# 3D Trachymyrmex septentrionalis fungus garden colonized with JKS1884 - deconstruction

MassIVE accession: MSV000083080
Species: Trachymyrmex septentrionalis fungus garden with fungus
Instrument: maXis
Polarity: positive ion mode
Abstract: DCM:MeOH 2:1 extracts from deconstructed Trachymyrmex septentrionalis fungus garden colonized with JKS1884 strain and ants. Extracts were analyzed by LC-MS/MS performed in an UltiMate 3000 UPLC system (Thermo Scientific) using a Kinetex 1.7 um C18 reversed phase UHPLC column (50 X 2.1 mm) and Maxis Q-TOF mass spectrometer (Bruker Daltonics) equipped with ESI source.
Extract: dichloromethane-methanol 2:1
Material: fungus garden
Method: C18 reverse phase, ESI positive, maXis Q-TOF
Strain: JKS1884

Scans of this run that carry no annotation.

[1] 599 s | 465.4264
above 20% of base peak: m/z 465.4266
below 20%: m/z 338.3825, 356.3887, 297.2442, 340.3960, 272.2915, 240.2704, 125.0623, 293.1010, 186.1913, 310.3510, 462.5139, 156.1710, 300.3280, 183.1837

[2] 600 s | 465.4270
above 20% of base peak: m/z 465.4275
below 20%: m/z 338.3794, 356.3909, 338.3514, 183.1796, 340.3871, 267.2592, 242.2833, 282.3275, 167.0503, 254.2984, 310.3434, 351.1681, 301.3277, 181.9836, 463.3574, 392.1978, 191.0703, 243.0812

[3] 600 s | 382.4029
above 20% of base peak: m/z 382.4036
below 20%: m/z 380.4266, 340.3903, 312.3239, 100.0832, 144.1392, 172.1295, 341.4065, 338.3696, 179.0834, 213.0349

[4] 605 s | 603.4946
above 20% of base peak: m/z 603.4959
below 20%: m/z 601.5192, 284.3336, 224.1541, 167.1063, 600.5452, 583.5300, 153.0965, 349.1494, 586.5346

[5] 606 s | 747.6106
above 20% of base peak: m/z 747.6130
below 20%: m/z 433.3022, 435.3234, 657.4434, 335.2213, 434.3074, 436.3214, 745.5312, 617.4242, 745.5933, 315.1982, 658.4448, 173.0971, 301.3310, 246.1168, 436.2525, 745.4853, 658.5898, 300.3266, 404.2187, 338.2349, 505.3219

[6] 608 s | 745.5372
above 20% of base peak: m/z 433.3058, 657.4486, 434.3120
below 20%: m/z 658.4540, 247.1286, 335.2216, 745.5455, 505.3374, 492.3237, 435.3165

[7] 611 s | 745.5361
above 20% of base peak: m/z 433.3067, 434.3084, 492.3196, 616.4483
below 20%: m/z 505.3285, 657.4504, 335.2188, 745.5368, 617.4483, 658.4487, 493.3229, 435.3147, 506.3351, 727.5292, 317.2102

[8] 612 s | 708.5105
above 20% of base peak: m/z 551.3277, 495.2654, 607.3915, 663.4537, 552.3324, 608.3944, 496.2687, 664.4575
below 20%: m/z 439.2031, 609.3998, 553.3355, 665.4614, 497.2714, 440.2058

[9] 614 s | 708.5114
above 20% of base peak: m/z 495.2630, 551.3287, 607.3899, 663.4514, 496.2682, 552.3315, 608.3888, 439.2017, 664.4542
below 20%: m/z 440.2098, 553.3318, 609.3953, 665.4598, 497.2703

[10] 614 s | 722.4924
above 20% of base peak: m/z 685.4359, 551.3279, 495.2645, 607.3899
below 20%: m/z 552.3326, 496.2693, 663.4550, 608.3933, 439.2024, 664.4551, 686.4381

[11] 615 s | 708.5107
above 20% of base peak: m/z 551.3282, 495.2641, 607.3905, 663.4557, 552.3306, 608.3931, 496.2699, 664.4580
below 20%: m/z 439.1990, 609.3990, 497.2669, 553.3362

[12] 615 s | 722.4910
above 20% of base peak: m/z 685.4344, 551.3270, 495.2631, 607.3878
below 20%: m/z 552.3297, 608.3930, 663.4503, 496.2667, 664.4571, 439.2008, 686.4371, 609.3914

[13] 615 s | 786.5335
above 20% of base peak: m/z 124.0880
below 20%: m/z 123.0932, 495.2638, 551.3237, 125.0841, 607.3947, 552.3298, 663.4570, 496.2724, 608.3898

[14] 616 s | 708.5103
above 20% of base peak: m/z 551.3274, 495.2645, 607.3898, 663.4526, 552.3309, 496.2686, 608.3936
below 20%: m/z 664.4556, 439.2024, 609.3952, 553.3319, 665.4581, 440.2039, 497.2696

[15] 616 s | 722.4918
above 20% of base peak: m/z 685.4349, 495.2652, 551.3288
below 20%: m/z 607.3912, 663.4540, 552.3350, 608.3953, 496.2669, 686.4374, 439.2016

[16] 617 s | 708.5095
above 20% of base peak: m/z 495.2646, 551.3275, 607.3895, 663.4514, 552.3298, 496.2677, 608.3938, 439.2018
below 20%: m/z 664.4559, 497.2674, 553.3306, 609.3950, 440.2056, 665.4626

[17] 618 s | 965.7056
above 20% of base peak: m/z 749.4945, 837.5808, 877.6109, 819.5754, 750.4951, 838.5869, 878.6190, 525.3509, 685.4663, 335.2149, 965.7096, 613.4025, 725.5007, 765.5032, 820.5737, 653.4670, 667.4510
below 20%: m/z 669.4734, 597.3791, 737.4904, 557.3511, 707.4911

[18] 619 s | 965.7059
above 20% of base peak: m/z 749.4929, 837.5896, 750.5002, 877.6196, 838.5889, 819.5761, 685.4712, 725.4913, 878.6143, 669.4735, 697.4769, 686.4711, 820.5647, 965.7020, 839.5916
below 20%: m/z 707.4897, 335.2201, 525.3570, 670.4643, 751.5066, 667.4605, 584.3728

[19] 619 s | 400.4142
above 20% of base peak: m/z 282.3131, 344.3501, 283.3189
below 20%: m/z 284.3279, 285.3315, 345.3537, 338.3829, 344.2473, 170.1888, 148.1193, 382.3963, 302.3307, 310.3457

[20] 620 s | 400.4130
above 20% of base peak: m/z 282.3130
below 20%: m/z 344.3513, 283.3199, 284.3253, 300.3353

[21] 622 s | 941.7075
above 20% of base peak: m/z 853.6154, 941.7066, 854.6187, 335.2200, 812.6149, 923.6953, 629.4675
below 20%: m/z 851.6076, 701.5052, 924.6959, 447.3408, 855.6186, 702.5038, 856.6279, 561.3967, 391.2898, 813.6107, 461.3572, 689.4824, 811.6112, 742.5392, 240.0618

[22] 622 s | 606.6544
above 20% of base peak: m/z 606.6519
below 20%: m/z 296.3326, 604.6627, 323.3307, 352.3476, 370.3575, 352.3980, 262.2535, 297.3337, 338.3875, 603.4149, 284.3320, 267.2694, 312.3624, 356.3885, 548.6052, 137.1344, 330.1024, 340.3933, 437.2807, 97.1053, 224.2332

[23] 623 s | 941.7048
above 20% of base peak: m/z 941.7081, 853.6128, 854.6231, 923.6907, 335.2183, 812.6021, 701.4954, 924.7126, 765.5260, 855.6210, 629.4860, 852.5999
below 20%: m/z 811.5986, 377.2742, 772.5768, 741.5339, 541.3735, 645.4677, 813.5913, 715.5102, 517.3455, 685.4583

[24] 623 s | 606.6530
above 20% of base peak: m/z 606.6517
below 20%: m/z 590.6752, 604.6689, 296.3309, 323.3313, 352.3947, 340.3862, 352.3560, 588.6170, 297.3334, 604.5743, 111.1193, 262.2442, 268.2707, 370.3630, 545.3348, 189.1307, 284.3270, 282.2843, 591.6561, 299.2963, 217.1910

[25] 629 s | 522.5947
above 20% of base peak: m/z 522.5919
below 20%: m/z 270.3138, 370.3647, 296.3309, 282.3121, 328.3498, 267.2697, 284.3334, 300.3220, 520.5853, 271.3176, 239.2350, 352.3497, 301.3260, 336.3564, 298.3130, 310.3475, 352.3826, 268.3086, 200.2070, 519.5713, 353.3630

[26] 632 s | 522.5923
above 20% of base peak: m/z 522.5920
below 20%: m/z 352.3535, 328.3546, 282.3181, 370.3661, 520.5764, 300.3221, 296.3291, 270.3137, 329.3671, 271.3166, 272.2956, 268.3124, 352.3931, 268.2911, 256.2907, 507.5875, 284.3209, 506.5490, 323.3413, 281.0929, 341.3871

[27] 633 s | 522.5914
above 20% of base peak: m/z 522.5936
below 20%: m/z 270.3148, 352.3552, 370.3726, 520.5809, 284.3347, 328.3633, 268.2998, 336.3636, 239.2373, 296.3248, 256.3000, 345.9115, 371.3700, 272.2908, 285.2988, 282.3075, 286.3112, 306.3050, 271.3139, 159.1126, 237.1285

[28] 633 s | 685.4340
above 20% of base peak: m/z 685.4361, 615.4943, 616.4986
below 20%: m/z 617.5067, 377.3161, 233.1536, 561.2627, 313.2569, 378.3067, 370.3251, 437.3629, 176.0387, 553.3704

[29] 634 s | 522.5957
above 20% of base peak: m/z 522.5925
below 20%: m/z 328.3513, 270.3122, 267.2651, 520.5710, 370.3679, 352.3564, 296.3214, 268.2953, 356.3948, 282.3191, 270.2795, 239.2328, 354.3725, 284.3280, 256.3030, 273.2937, 341.3718, 313.3699, 272.9325, 282.2992, 336.3630

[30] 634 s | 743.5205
above 20% of base peak: m/z 433.3077, 333.2026, 434.3103, 743.5298
below 20%: m/z 492.3182, 377.3170, 505.3325, 657.4530, 334.2081, 519.3496, 524.3066

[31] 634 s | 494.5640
above 20% of base peak: m/z 494.5629
below 20%: m/z 282.3157, 300.3279, 284.3277, 242.2792, 492.5335, 268.2997, 340.3890, 282.2805, 318.8026, 336.7968, 198.2238, 179.0674, 253.0373, 254.2793, 301.3303, 452.5141, 313.1249, 452.4228, 297.2984, 450.4696, 279.1890

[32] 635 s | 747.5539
above 20% of base peak: m/z 433.3064, 434.3125, 492.3184, 505.3247
below 20%: m/z 747.5635, 333.2026, 617.4164, 493.3211, 334.2093, 524.3134, 307.1677, 745.5172, 618.4186, 389.2512, 744.5291, 533.3652, 378.3156, 451.2813, 506.3290, 435.3195, 745.5831, 319.2241

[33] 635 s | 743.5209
above 20% of base peak: m/z 433.3072, 333.2010
below 20%: m/z 743.5203, 434.3107, 492.3145, 617.4186, 505.3337, 433.2582, 524.3154, 377.3310, 451.3197, 533.3579, 334.2098, 729.5402, 199.1487

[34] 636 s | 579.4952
above 20% of base peak: m/z 579.4938
below 20%: m/z 300.3246, 577.6394, 576.6519, 326.3779, 296.3328, 282.3105, 338.3766, 411.2990, 216.2324, 284.3368, 353.3962, 326.3425, 267.2665, 324.3571, 197.1877, 177.0523, 270.2807, 263.2371, 115.0793, 242.2856, 398.1975

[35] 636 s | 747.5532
above 20% of base peak: m/z 433.3066, 617.4169, 434.3117, 618.4185
below 20%: m/z 747.5511, 619.4205, 435.3144, 505.3304

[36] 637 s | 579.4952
above 20% of base peak: m/z 579.4955, 300.3239
below 20%: m/z 576.6412, 267.2673, 268.3036, 296.3272, 577.6447, 352.3922, 301.3246, 97.1091, 295.2886, 270.2831, 282.2827, 177.0420, 282.3167, 312.3638, 283.3256, 270.3168, 562.5609, 327.3881, 323.3294, 239.2342

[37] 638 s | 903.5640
above 20% of base peak: m/z 520.2451, 606.2831, 903.5634, 607.2834, 521.2509, 519.2405, 492.2538, 886.5604
below 20%: m/z 460.2234, 548.2747, 593.2771, 885.5534, 575.2651, 635.2874, 547.2663, 505.2224, 887.5711, 461.2263, 608.2919, 493.2545, 576.2688, 515.2396

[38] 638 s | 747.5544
above 20% of base peak: m/z 433.3070, 617.4171
below 20%: m/z 618.4239, 434.3033, 747.5533, 619.4252, 435.3117, 207.0930, 729.5465, 745.5704

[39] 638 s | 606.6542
above 20% of base peak: m/z 606.6534
below 20%: m/z 296.3309, 340.3898, 267.2705, 604.6334, 604.6653, 370.3737, 323.3292, 338.3757, 284.3274, 352.3948, 590.6103, 284.2913, 314.3046, 233.9970, 365.4127, 354.3669, 371.3665, 590.6489, 312.3323, 437.3292, 326.3755

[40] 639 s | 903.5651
above 20% of base peak: m/z 520.2457, 606.2834, 903.5649, 521.2507, 519.2383, 492.2494, 607.2863, 460.2240, 886.5599
below 20%: m/z 635.2922, 548.2781, 505.2231, 593.2739, 575.2617, 461.2302, 887.5621, 493.2564, 547.2676, 885.5521, 522.2528, 636.2912, 608.2883

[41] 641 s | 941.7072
above 20% of base peak: m/z 853.6182, 765.5276, 854.6144, 835.6102, 836.6027, 766.5305, 701.5024, 335.2180
below 20%: m/z 941.7006, 629.4766, 713.4980, 837.6174, 541.3881, 740.5891, 317.2141, 461.3597, 767.5333, 753.5392, 905.6989, 684.4891, 841.6106, 783.5693

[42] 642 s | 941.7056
above 20% of base peak: m/z 853.6178, 854.6139, 765.5209, 835.6117, 701.4929, 836.6069, 461.3587, 923.7004
below 20%: m/z 335.2231, 247.1285, 766.5319, 377.2611, 449.2872, 941.7119, 713.4944, 724.5202, 702.5001, 855.6161, 447.3475, 683.4892, 629.4830, 740.5925

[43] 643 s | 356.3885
above 20% of base peak: m/z 354.4091
below 20%: m/z 244.2640, 226.2554, 228.2673, 139.0800, 156.1734, 160.1702

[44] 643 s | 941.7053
above 20% of base peak: m/z 853.6194, 701.4977, 335.2166, 629.4785, 835.6031, 941.6990, 741.5258, 377.2622, 461.3571, 854.6071, 724.5190, 713.4940, 740.5975, 317.2058, 723.5114, 702.4982, 240.0608, 765.5190, 541.3766, 836.6122, 725.5235, 741.6022

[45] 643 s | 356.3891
above 20% of base peak: m/z 354.4066
below 20%: m/z 356.3904, 226.2561, 268.2981, 228.2633, 153.0405, 316.8255, 244.2736

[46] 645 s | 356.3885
above 20% of base peak: m/z 354.4062
below 20%: m/z 244.2643, 272.3023, 226.2570, 142.1627, 338.3954, 228.2614

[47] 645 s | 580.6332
above 20% of base peak: m/z 578.6249, 580.6353, 300.3308
below 20%: m/z 282.3165, 324.3579, 301.3253, 577.6555, 284.3344, 338.3747, 577.6128, 169.1734, 326.3813, 426.4666, 563.5958, 174.1862, 312.3618, 267.2636, 268.3008, 296.3305

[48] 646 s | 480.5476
above 20% of base peak: m/z 480.5498
below 20%: m/z 356.3889, 478.5288, 357.3843, 300.3205, 256.2979, 228.2642, 282.3173, 284.3245, 338.3828, 478.4872, 283.3136, 354.3687, 95.0825, 282.2725, 380.4189, 125.0200, 147.0082, 170.9926, 354.4076, 312.3524, 126.1275

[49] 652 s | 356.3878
above 20% of base peak: m/z 354.4107, 310.3433, 300.3256
below 20%: m/z 286.3125, 311.3470, 282.3122, 268.2965, 156.1807, 356.3878, 142.1767, 212.2303, 114.1312, 169.1018

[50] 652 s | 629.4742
above 20% of base peak: m/z 379.2834, 629.4709, 380.2839, 95.0512
below 20%: m/z 211.2038, 381.2892, 351.2693, 495.4407, 352.2672, 338.3810, 151.1500, 517.4150, 407.2732, 133.9737, 169.0859, 326.3772, 324.3675

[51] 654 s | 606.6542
above 20% of base peak: m/z 606.6523
below 20%: m/z 296.3314, 267.2659, 590.6499, 323.3345, 604.6423, 282.3139, 352.3949, 284.3288, 123.1135, 269.1467, 341.3878, 354.3735, 326.3778, 324.3628, 327.3813, 290.1207, 356.3810, 249.2094, 340.4003, 584.4212, 270.3121

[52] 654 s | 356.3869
above 20% of base peak: m/z 300.3248, 354.4084
below 20%: m/z 301.3277, 282.3108, 310.3500

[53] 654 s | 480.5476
above 20% of base peak: m/z 480.5477, 356.3880
below 20%: m/z 256.3024, 357.3920, 282.3124, 338.3724, 272.2946, 228.2632, 284.3280, 301.3297, 283.3266, 300.3252, 98.1000, 111.0837, 292.2321

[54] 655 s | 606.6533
above 20% of base peak: m/z 606.6522
below 20%: m/z 323.3288, 267.2676, 282.3127, 282.2767, 296.3354, 590.6660, 284.3225, 326.3765, 604.6630, 353.3620, 352.3597, 356.3796, 268.2729, 286.2268, 186.1135, 328.3517, 270.3220, 303.2312, 368.3669, 562.5400, 301.3204

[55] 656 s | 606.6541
above 20% of base peak: m/z 606.6562
below 20%: m/z 282.3123, 604.6328, 267.2652, 283.3118, 340.3896, 284.3326, 323.3231, 296.3246, 370.3664, 352.3950, 297.3392, 353.3918, 356.4093, 604.4540, 109.1018, 300.3221, 140.9987, 353.3217, 244.2630, 287.1197, 300.2945

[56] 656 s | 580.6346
above 20% of base peak: m/z 578.6276, 580.6354, 300.3263
below 20%: m/z 352.3879, 562.6354, 295.3042, 267.2640, 296.3134, 282.3122, 301.3330, 324.3264, 356.3923, 284.3275, 324.3743, 268.2989, 577.6306, 283.2712, 563.6223, 116.1482, 323.2456, 578.4949, 340.3920

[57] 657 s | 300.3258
above 20% of base peak: m/z 300.3242, 298.3462
below 20%: m/z 282.3032, 176.0800, 186.2087, 147.1062, 240.2747, 240.1434

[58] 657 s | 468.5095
above 20% of base peak: m/z 466.5341, 272.2966, 314.3036, 296.2960, 340.3925, 273.2960, 298.3127
below 20%: m/z 300.3269, 315.3079, 356.3865, 338.3829, 297.2957, 301.3258, 280.2894, 267.2717, 278.2835, 254.2762, 382.4326, 184.1731, 381.3959, 352.3556, 212.2339

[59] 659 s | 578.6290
above 20% of base peak: m/z 578.6242, 300.3220
below 20%: m/z 324.3633, 576.6476, 239.2365, 268.2966, 270.3167, 323.3380, 338.3845, 296.3266, 284.3350, 562.6235, 300.2887, 356.3929, 295.3107, 269.2982, 208.1981, 560.5716, 335.1341, 254.2760, 196.2104, 238.2293

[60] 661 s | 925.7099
above 20% of base peak: m/z 837.6207, 838.6233, 925.7090, 907.7001, 669.4693, 839.6268, 672.4835, 908.7187
below 20%: m/z 629.4767, 673.4915, 840.6228, 797.6268, 795.5900, 319.2242, 613.4878, 461.3490, 826.6417, 614.4808, 756.5747, 807.6349, 809.6411, 755.5711

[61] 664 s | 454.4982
above 20% of base peak: m/z 452.5193, 284.3345, 300.3260, 282.3100
below 20%: m/z 328.3584, 285.3351, 301.3288, 284.2865, 338.3814, 451.5064, 161.0177, 272.2948, 216.2357, 240.2739, 381.1984, 181.0540, 200.2357, 302.3263, 101.0594, 133.9756, 397.4144, 179.1164

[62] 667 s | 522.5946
above 20% of base peak: m/z 522.5919
below 20%: m/z 323.3305, 270.3167, 520.5745, 268.3041, 256.3039, 370.3710, 506.5607, 284.3373, 282.3190, 324.3363, 481.2796, 269.2972, 296.3229, 267.2644, 300.3248, 175.0081, 205.0478, 194.1416, 310.3444, 241.2811, 336.3583

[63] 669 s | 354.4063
above 20% of base peak: m/z 354.4073
below 20%: m/z 300.3289, 128.1444, 352.2607, 181.0752
